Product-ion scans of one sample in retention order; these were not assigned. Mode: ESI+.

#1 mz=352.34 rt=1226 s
#Ion m/z, height
61.75, 15
75.64, 5
81.51, 42
81.58, 100
91.45, 11
94.48, 17
108.38, 10
109.38, 9
122.28, 10
131.25, 6
136.20, 5
150.13, 16
156.95, 8
158.95, 6
165.07, 26
193.95, 37
218.69, 5
222.86, 6

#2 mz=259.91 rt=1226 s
#Ion m/z, height
92.53, 10
103.42, 9
104.42, 7
111.36, 7
116.32, 14
117.32, 9
118.32, 24
130.21, 7
130.23, 21
133.20, 8
146.12, 78
147.12, 24
148.12, 7
174.97, 47
175.97, 7
187.93, 18
194.42, 9
259.91, 100

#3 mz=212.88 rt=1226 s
#Ion m/z, height
66.73, 7
79.64, 10
104.42, 5
115.33, 10
118.32, 9
125.28, 9
125.30, 4
131.21, 5
144.15, 10
145.16, 5
155.07, 15
168.01, 4
169.01, 29
170.01, 18
171.01, 14
197.90, 21
198.90, 5
212.88, 100

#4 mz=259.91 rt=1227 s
#Ion m/z, height
83.49, 2
97.53, 4
104.42, 2
118.32, 3
129.23, 2
133.20, 3
146.12, 12
147.12, 12
148.12, 4
159.06, 3
174.03, 3
174.97, 19
187.92, 4
188.93, 2
237.38, 3
259.78, 1
259.86, 4
259.91, 100

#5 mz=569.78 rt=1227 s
#Ion m/z, height
65.68, 8
83.63, 8
91.45, 53
93.53, 7
112.42, 13
113.43, 8
117.30, 7
143.03, 9
158.95, 24
164.88, 6
213.00, 9
224.70, 18
226.71, 100
256.45, 7
292.73, 7
398.74, 6
454.40, 7
511.37, 7

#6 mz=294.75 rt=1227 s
#Ion m/z, height
80.60, 13
80.62, 9
91.46, 100
94.29, 4
123.31, 9
133.25, 7
158.95, 16
162.96, 8
164.88, 5
178.99, 8
207.90, 10
250.87, 12

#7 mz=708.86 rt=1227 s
#Ion m/z, height
65.68, 8
91.46, 76
156.95, 13
158.95, 17
174.84, 6
209.83, 7
226.70, 100
275.93, 5
292.74, 17
327.09, 6
363.10, 9
431.75, 6
547.94, 6
564.24, 7
566.33, 8
578.30, 6
708.50, 6
708.68, 6

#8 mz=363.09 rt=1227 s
#Ion m/z, height
83.49, 4
91.46, 100
92.45, 3
101.46, 2
103.39, 3
143.02, 3
156.95, 2
158.95, 51
198.95, 2
225.69, 2
226.70, 12
278.46, 3
290.02, 2

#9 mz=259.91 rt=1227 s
#Ion m/z, height
103.43, 4
104.42, 3
118.32, 3
119.32, 4
119.86, 3
130.23, 3
133.41, 2
146.12, 19
147.12, 8
167.02, 3
172.05, 3
174.97, 18
175.97, 5
187.92, 13
188.92, 3
201.89, 3
215.90, 2
259.91, 100

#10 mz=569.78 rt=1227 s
#Ion m/z, height
91.46, 20
107.39, 5
156.95, 4
158.95, 29
161.99, 8
174.03, 7
185.98, 7
220.87, 7
224.70, 11
226.71, 100
227.71, 6
227.92, 5
234.83, 5
304.05, 6
363.09, 5
393.66, 6
396.81, 5
568.21, 4

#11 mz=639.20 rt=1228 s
#Ion m/z, height
91.45, 82
156.95, 13
158.95, 33
160.99, 6
162.02, 6
226.71, 100
227.70, 7
227.89, 8
231.95, 6
243.69, 9
270.98, 8
292.74, 12
294.76, 7
323.05, 8
363.09, 18
431.72, 6
638.93, 9
639.25, 7

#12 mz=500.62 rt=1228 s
#Ion m/z, height
69.74, 8
81.51, 5
91.46, 74
101.46, 8
129.13, 7
156.95, 11
158.95, 92
173.99, 7
191.00, 9
201.96, 6
224.70, 10
226.71, 100
228.76, 6
236.86, 6
243.60, 5
305.06, 7
341.33, 5
355.43, 5

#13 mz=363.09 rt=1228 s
#Ion m/z, height
91.46, 100
123.26, 2
158.95, 35
226.71, 11
232.86, 2
361.38, 3

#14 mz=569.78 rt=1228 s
#Ion m/z, height
70.73, 5
88.58, 5
91.46, 49
135.14, 4
149.14, 6
156.95, 10
158.95, 30
163.10, 7
173.03, 5
221.88, 6
224.70, 5
226.71, 100
226.74, 5
227.71, 8
230.86, 5
294.95, 4
316.10, 6
363.10, 4

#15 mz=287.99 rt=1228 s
#Ion m/z, height
78.64, 11
81.51, 8
91.46, 12
93.52, 11
118.32, 10
133.20, 9
146.12, 46
147.12, 15
150.96, 9
162.03, 9
173.96, 15
174.97, 33
175.97, 10
187.92, 8
188.93, 5
200.88, 8
229.87, 5
287.99, 100

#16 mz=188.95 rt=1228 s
#Ion m/z, height
86.58, 6
89.53, 8
91.53, 9
101.45, 6
117.32, 8
118.32, 19
119.32, 4
125.30, 5
130.23, 5
132.12, 6
143.16, 5
144.16, 10
145.12, 5
154.08, 6
171.02, 27
172.01, 6
173.00, 7
188.95, 100

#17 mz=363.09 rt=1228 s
#Ion m/z, height
91.46, 100
157.08, 2
158.95, 33
160.02, 2
170.95, 3
173.00, 2
174.94, 3
176.99, 3
213.94, 2
226.71, 12
227.71, 2
228.71, 2
285.91, 3
361.39, 4
363.38, 2
363.41, 4

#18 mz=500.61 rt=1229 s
#Ion m/z, height
85.63, 6
91.46, 74
96.51, 5
116.38, 6
156.95, 7
158.95, 100
159.10, 5
161.00, 4
175.97, 5
195.92, 6
224.70, 6
226.71, 77
226.79, 4
277.92, 6
289.99, 4
425.13, 7
470.59, 6
500.81, 5

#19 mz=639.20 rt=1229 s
#Ion m/z, height
91.46, 60
97.35, 8
156.95, 9
158.95, 19
162.90, 7
224.70, 14
226.71, 100
227.71, 10
238.74, 9
266.63, 8
350.96, 8
363.10, 12
466.38, 8
479.85, 8
636.79, 7
637.43, 14
638.85, 9
638.94, 17

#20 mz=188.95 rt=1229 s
#Ion m/z, height
55.84, 11
59.79, 6
78.64, 8
91.53, 19
97.53, 5
106.40, 4
115.33, 5
116.32, 8
117.32, 7
118.32, 11
142.15, 4
154.08, 6
154.11, 5
162.10, 5
169.01, 11
170.01, 6
171.02, 18
188.95, 100

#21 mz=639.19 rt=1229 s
#Ion m/z, height
81.51, 12
91.46, 72
156.95, 16
158.95, 14
197.94, 9
224.70, 9
226.71, 100
227.71, 7
264.85, 6
274.91, 5
292.74, 10
377.62, 5
437.26, 5
493.05, 5
495.02, 5
501.02, 5
637.43, 6
639.23, 5

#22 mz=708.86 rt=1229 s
#Ion m/z, height
55.85, 9
81.51, 7
83.50, 7
91.46, 71
97.35, 6
151.18, 7
158.01, 8
158.95, 16
162.02, 5
164.87, 6
224.70, 7
226.71, 100
228.71, 7
292.74, 12
294.76, 15
381.40, 5
566.32, 8
706.92, 9

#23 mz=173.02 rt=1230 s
#Ion m/z, height
57.84, 3
60.80, 4
72.69, 2
76.64, 4
81.64, 4
95.53, 4
105.40, 5
106.42, 3
109.43, 10
116.31, 3
117.32, 2
125.31, 2
131.22, 4
144.14, 4
144.16, 3
155.11, 3
172.99, 3
173.02, 100

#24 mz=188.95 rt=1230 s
#Ion m/z, height
70.73, 9
77.64, 10
91.52, 8
91.53, 51
92.53, 9
97.53, 9
104.42, 13
111.36, 8
115.33, 15
116.32, 16
118.32, 14
130.23, 7
131.20, 8
132.12, 8
143.16, 10
169.01, 14
171.02, 19
188.95, 100

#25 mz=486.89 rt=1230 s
#Ion m/z, height
81.51, 3
91.46, 3
108.38, 3
146.03, 3
156.07, 2
156.95, 5
186.94, 3
197.95, 3
204.90, 3
224.70, 7
345.29, 1
346.30, 2
386.54, 2
484.96, 2
486.85, 1
486.89, 100
486.94, 2
487.02, 4

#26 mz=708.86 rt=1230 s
#Ion m/z, height
71.74, 8
91.46, 78
155.11, 10
156.95, 17
158.95, 21
180.92, 8
182.96, 8
224.70, 19
226.71, 100
227.71, 12
292.74, 17
294.74, 11
294.76, 13
294.91, 7
363.09, 9
468.52, 7
566.32, 9
706.61, 8

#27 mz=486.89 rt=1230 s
#Ion m/z, height
146.03, 3
148.16, 3
156.95, 4
158.95, 2
160.09, 3
169.07, 2
202.97, 2
207.90, 2
214.69, 3
224.70, 4
244.69, 3
292.72, 3
292.74, 4
370.48, 2
398.83, 3
416.98, 2
486.89, 100
487.01, 2

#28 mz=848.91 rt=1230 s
#Ion m/z, height
81.51, 12
91.46, 100
123.15, 14
135.14, 12
156.95, 21
158.95, 50
164.97, 14
224.70, 17
226.71, 83
244.63, 16
263.77, 12
294.75, 32
299.91, 12
363.10, 53
431.72, 26
440.15, 13
498.57, 12
498.59, 11

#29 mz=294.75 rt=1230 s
#Ion m/z, height
74.72, 6
91.46, 100
91.53, 7
156.08, 4
156.95, 17
159.05, 6
160.99, 6
171.99, 10
183.99, 8
224.80, 6
224.92, 9
275.91, 8

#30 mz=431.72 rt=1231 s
#Ion m/z, height
53.81, 4
69.74, 2
89.55, 4
91.46, 100
101.46, 7
139.10, 2
158.95, 80
165.07, 2
176.87, 2
226.71, 36
227.71, 2
309.14, 2
430.10, 13
432.09, 2

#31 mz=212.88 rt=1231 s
#Ion m/z, height
55.84, 7
114.33, 5
114.38, 7
115.33, 6
144.16, 6
155.07, 8
156.95, 3
169.01, 41
170.01, 29
197.90, 33
198.90, 8
212.88, 100

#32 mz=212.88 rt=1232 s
#Ion m/z, height
72.73, 7
115.33, 4
117.32, 7
127.23, 7
129.28, 6
130.23, 5
142.15, 8
143.15, 19
143.40, 3
144.15, 10
155.07, 11
169.01, 60
170.01, 42
170.98, 9
171.02, 9
196.89, 7
197.90, 53
212.88, 100

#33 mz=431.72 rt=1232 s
#Ion m/z, height
59.82, 6
65.68, 6
81.58, 6
91.46, 65
97.35, 5
105.43, 9
109.31, 4
156.95, 8
158.95, 100
188.93, 5
222.89, 4
224.70, 4
226.71, 26
228.70, 4
295.11, 4
309.15, 5
430.01, 5
430.10, 17

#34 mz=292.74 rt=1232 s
#Ion m/z, height
69.74, 10
77.64, 5
91.46, 100
156.95, 16
157.95, 5
158.93, 6
158.95, 3
165.52, 8
178.02, 7
187.92, 5
188.92, 4
196.90, 7

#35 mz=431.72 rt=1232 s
#Ion m/z, height
57.84, 4
59.82, 3
91.46, 100
92.45, 4
101.46, 12
153.02, 3
156.95, 3
158.95, 89
159.94, 3
206.89, 2
224.70, 3
226.71, 56
227.71, 3
238.70, 3
386.59, 2
430.08, 2
430.11, 7
432.08, 3

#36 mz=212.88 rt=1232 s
#Ion m/z, height
116.04, 4
129.23, 7
130.21, 5
131.24, 4
142.15, 6
144.14, 7
144.15, 12
154.08, 8
168.01, 7
169.01, 71
170.01, 49
170.72, 4
171.01, 13
197.90, 42
198.90, 8
212.88, 100

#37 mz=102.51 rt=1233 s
#Ion m/z, height
58.83, 12
59.24, 2
59.26, 5
59.81, 4
59.82, 22
60.81, 4
72.72, 16
74.72, 27
75.72, 5
102.51, 100

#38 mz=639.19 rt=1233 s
#Ion m/z, height
91.46, 71
92.45, 4
143.02, 4
156.95, 4
158.95, 17
184.85, 4
216.69, 4
224.70, 10
225.78, 4
226.71, 100
228.70, 5
228.74, 5
253.93, 4
292.73, 5
306.80, 4
363.10, 8
380.21, 4
638.94, 7

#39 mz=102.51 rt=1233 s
#Ion m/z, height
58.83, 39
59.82, 34
60.81, 5
60.81, 5
72.73, 8
74.72, 15
75.72, 5
102.51, 100

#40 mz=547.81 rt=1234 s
#Ion m/z, height
104.48, 5
123.33, 4
129.13, 3
143.02, 4
158.95, 5
163.02, 5
182.76, 4
194.93, 4
203.91, 4
211.92, 4
216.69, 7
224.70, 4
238.91, 3
265.94, 4
271.86, 3
501.04, 3
547.81, 100
547.89, 21

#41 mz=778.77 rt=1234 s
#Ion m/z, height
55.84, 15
67.74, 6
81.52, 9
83.63, 8
91.46, 69
107.29, 6
126.32, 6
156.95, 24
162.02, 11
184.85, 6
194.83, 50
226.70, 100
227.71, 6
292.74, 13
294.75, 11
363.10, 10
616.64, 6
732.13, 8

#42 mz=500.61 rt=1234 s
#Ion m/z, height
70.73, 6
89.55, 12
91.46, 100
101.46, 13
104.35, 10
105.35, 8
109.43, 9
122.24, 7
158.95, 76
160.94, 7
162.02, 7
165.06, 7
198.75, 11
212.92, 8
226.71, 74
228.71, 7
338.17, 8
500.21, 8

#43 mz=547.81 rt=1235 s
#Ion m/z, height
104.48, 10
130.16, 4
168.02, 4
194.95, 3
198.95, 2
215.75, 3
216.69, 5
237.91, 3
251.92, 4
269.73, 3
287.89, 3
448.20, 3
474.73, 4
517.24, 3
545.85, 3
547.81, 100
547.89, 10
547.99, 4

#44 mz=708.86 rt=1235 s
#Ion m/z, height
55.84, 6
91.46, 44
97.42, 4
121.21, 6
153.11, 5
156.95, 11
158.95, 9
164.88, 5
175.96, 4
184.75, 4
224.70, 12
226.71, 100
320.77, 5
329.19, 5
363.10, 5
390.70, 4
623.41, 4
706.62, 6

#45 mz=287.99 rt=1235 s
#Ion m/z, height
55.84, 14
81.51, 9
118.32, 6
128.23, 16
130.23, 14
142.15, 7
146.12, 67
146.13, 11
146.26, 5
147.12, 25
167.02, 6
174.97, 17
175.97, 12
186.91, 15
187.92, 9
218.83, 13
271.40, 12
287.99, 100

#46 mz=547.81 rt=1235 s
#Ion m/z, height
81.58, 4
86.62, 4
91.46, 6
105.47, 6
117.36, 4
135.14, 4
175.96, 5
184.79, 5
216.69, 6
256.82, 4
258.84, 4
308.99, 4
455.90, 5
486.77, 6
515.27, 4
547.81, 100
547.85, 4
547.89, 16

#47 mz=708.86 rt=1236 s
#Ion m/z, height
91.46, 59
145.00, 5
156.95, 11
158.95, 17
186.77, 7
187.99, 6
193.95, 8
224.70, 6
226.71, 100
227.71, 12
292.74, 14
363.10, 25
363.16, 6
364.10, 12
479.83, 6
501.02, 6
706.94, 6
707.36, 6

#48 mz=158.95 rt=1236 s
#Ion m/z, height
65.68, 8
65.74, 4
91.46, 100
95.53, 8
129.24, 11
143.15, 4
159.10, 6

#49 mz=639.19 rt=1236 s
#Ion m/z, height
55.84, 8
91.46, 77
155.08, 6
156.95, 22
158.95, 44
165.06, 10
197.95, 6
226.71, 100
227.71, 7
268.97, 9
292.74, 8
293.75, 7
318.79, 7
637.43, 6
638.85, 6
638.94, 13
639.25, 6
639.47, 9

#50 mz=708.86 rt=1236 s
#Ion m/z, height
65.68, 6
91.46, 70
109.43, 7
143.03, 10
156.95, 14
158.95, 16
162.90, 8
192.85, 7
216.69, 6
224.70, 11
226.70, 100
250.94, 6
270.74, 6
272.78, 8
363.09, 6
431.71, 6
567.31, 7
675.10, 7

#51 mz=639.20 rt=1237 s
#Ion m/z, height
63.71, 5
79.54, 6
91.46, 90
126.13, 6
145.01, 5
171.96, 6
173.03, 5
175.97, 8
224.70, 8
226.71, 100
240.88, 6
292.74, 10
363.09, 12
395.78, 6
498.57, 6
637.43, 10
638.84, 6
638.94, 6

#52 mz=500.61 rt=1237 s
#Ion m/z, height
55.81, 8
55.84, 6
91.46, 100
109.43, 9
121.25, 5
156.95, 10
158.94, 14
158.95, 91
176.04, 6
189.89, 5
224.70, 5
226.71, 98
227.71, 6
231.87, 5
303.13, 5
414.94, 5
458.47, 5
500.23, 6

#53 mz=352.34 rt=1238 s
#Ion m/z, height
55.85, 8
61.75, 20
75.64, 12
79.61, 10
81.51, 13
81.58, 100
89.54, 9
91.46, 20
94.48, 8
101.43, 14
108.38, 9
117.34, 10
122.28, 7
136.20, 7
150.13, 38
165.07, 13
193.94, 34
194.95, 10

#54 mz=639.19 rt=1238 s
#Ion m/z, height
65.68, 4
91.46, 60
101.46, 3
135.14, 3
156.95, 10
158.95, 16
183.98, 4
190.95, 4
226.71, 100
227.71, 4
292.74, 4
294.75, 6
314.17, 6
325.21, 3
437.26, 4
636.74, 7
637.43, 7
638.94, 6

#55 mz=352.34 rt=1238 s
#Ion m/z, height
61.75, 28
75.64, 15
81.52, 31
81.58, 100
91.45, 33
94.48, 17
95.47, 10
101.43, 8
108.38, 13
123.29, 10
150.12, 28
156.95, 16
158.95, 9
165.07, 26
193.94, 48
209.89, 24
216.69, 8
291.92, 8

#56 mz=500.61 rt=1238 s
#Ion m/z, height
91.46, 48
101.46, 4
119.25, 4
133.23, 3
134.25, 5
146.12, 4
156.95, 5
158.95, 59
174.00, 4
204.91, 3
224.70, 3
226.71, 100
248.85, 3
289.99, 5
317.03, 3
341.23, 4
499.03, 3
500.98, 3

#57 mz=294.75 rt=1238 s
#Ion m/z, height
59.81, 10
91.46, 100
116.33, 8
119.31, 10
129.23, 8
156.95, 20
158.95, 8
171.02, 9
236.85, 5
289.89, 4
295.00, 14

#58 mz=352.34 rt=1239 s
#Ion m/z, height
61.75, 31
81.52, 14
81.58, 100
91.46, 17
92.45, 10
94.48, 30
95.48, 15
108.38, 20
143.20, 9
164.06, 12
165.07, 24
166.07, 10
193.95, 42
194.95, 11
209.90, 19
214.69, 9
216.69, 12
262.92, 10

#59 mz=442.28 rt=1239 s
#Ion m/z, height
79.64, 2
91.45, 3
97.53, 1
114.42, 3
118.32, 2
121.32, 3
143.15, 1
184.53, 1
185.00, 1
212.92, 2
258.87, 2
385.64, 2
442.24, 2
442.28, 100
442.31, 2

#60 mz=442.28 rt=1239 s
#Ion m/z, height
81.51, 1
86.62, 2
95.53, 2
101.46, 1
147.16, 1
171.95, 1
198.95, 2
216.67, 1
219.69, 1
272.91, 2
312.15, 1
326.23, 1
385.64, 2
386.65, 1
395.63, 1
398.72, 1
442.28, 100
442.35, 2

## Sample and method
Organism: Pseudomonas aeruginosa
Instrument: timsTOF Pro
Preparation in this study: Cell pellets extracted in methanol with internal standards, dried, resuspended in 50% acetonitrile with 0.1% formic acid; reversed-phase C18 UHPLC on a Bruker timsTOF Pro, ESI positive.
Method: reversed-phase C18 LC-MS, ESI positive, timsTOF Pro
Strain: isolate MHH16050
Time: grown to OD600 about 2
Extract: methanol
Material: bacterial cell pellet
Medium: LB medium
Data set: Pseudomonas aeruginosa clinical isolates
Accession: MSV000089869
